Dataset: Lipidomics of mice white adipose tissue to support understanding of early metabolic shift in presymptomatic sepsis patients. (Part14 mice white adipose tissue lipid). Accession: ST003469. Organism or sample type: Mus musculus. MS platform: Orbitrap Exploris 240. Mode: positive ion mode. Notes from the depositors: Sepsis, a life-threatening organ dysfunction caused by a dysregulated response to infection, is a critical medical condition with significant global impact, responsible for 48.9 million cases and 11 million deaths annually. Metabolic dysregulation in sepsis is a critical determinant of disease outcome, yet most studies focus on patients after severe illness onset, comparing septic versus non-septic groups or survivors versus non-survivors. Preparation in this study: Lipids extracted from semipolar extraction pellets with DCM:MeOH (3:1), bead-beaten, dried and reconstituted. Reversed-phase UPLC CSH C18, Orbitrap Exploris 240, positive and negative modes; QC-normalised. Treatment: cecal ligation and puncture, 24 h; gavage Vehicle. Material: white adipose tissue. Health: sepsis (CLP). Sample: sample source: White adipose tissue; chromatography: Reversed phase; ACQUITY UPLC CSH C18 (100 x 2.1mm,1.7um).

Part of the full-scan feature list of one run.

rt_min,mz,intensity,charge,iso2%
13.95,1173.308,1.0e6,-,-
13.95,299.062,9.4e5,-,-
13.95,1186.306,8.5e5,1,-
13.95,1163.286,7.8e5,-,-
13.95,1236.359,7.4e5,-,-
13.95,268.978,6.6e5,-,-
13.95,1206.322,6.2e5,-,-
13.95,1368.260,5.8e5,1,-
13.95,305.342,5.5e5,-,-
13.95,305.591,5.1e5,-,-
13.95,1388.288,5.0e5,-,-
13.95,710.519,4.5e5,-,-
13.95,424.364,3.9e5,-,-
13.95,1119.325,3.8e5,-,-
13.95,223.064,3.6e5,-,-
13.95,225.043,3.5e5,-,-
13.96,1136.253,3.3e6,-,-
13.96,1117.245,1.7e6,1,97
13.96,1116.242,1.2e6,-,-
13.96,1138.252,8.4e5,1,-
13.96,824.168,8.2e5,-,-
13.96,610.625,6.3e5,-,-
13.96,285.010,4.9e5,-,-
13.96,821.159,4.4e5,-,-
13.96,702.214,4.0e5,-,-
13.96,432.280,3.5e5,-,-
13.97,738.549,2.6e6,-,-
13.97,839.640,1.2e6,1,-
13.97,891.654,1.2e6,-,-
13.97,885.638,6.1e5,1,-
13.97,900.601,5.4e5,-,-
13.97,420.319,5.3e5,-,-
13.97,1162.284,4.2e5,-,-
13.98,1327.227,3.1e6,1,80
13.98,1326.227,2.1e6,-,-
13.98,1292.239,2.1e6,-,-
13.98,722.528,2.0e6,-,-
13.98,692.582,1.3e6,1,-
13.98,833.710,1.2e6,1,-
13.98,1382.289,1.1e6,1,-
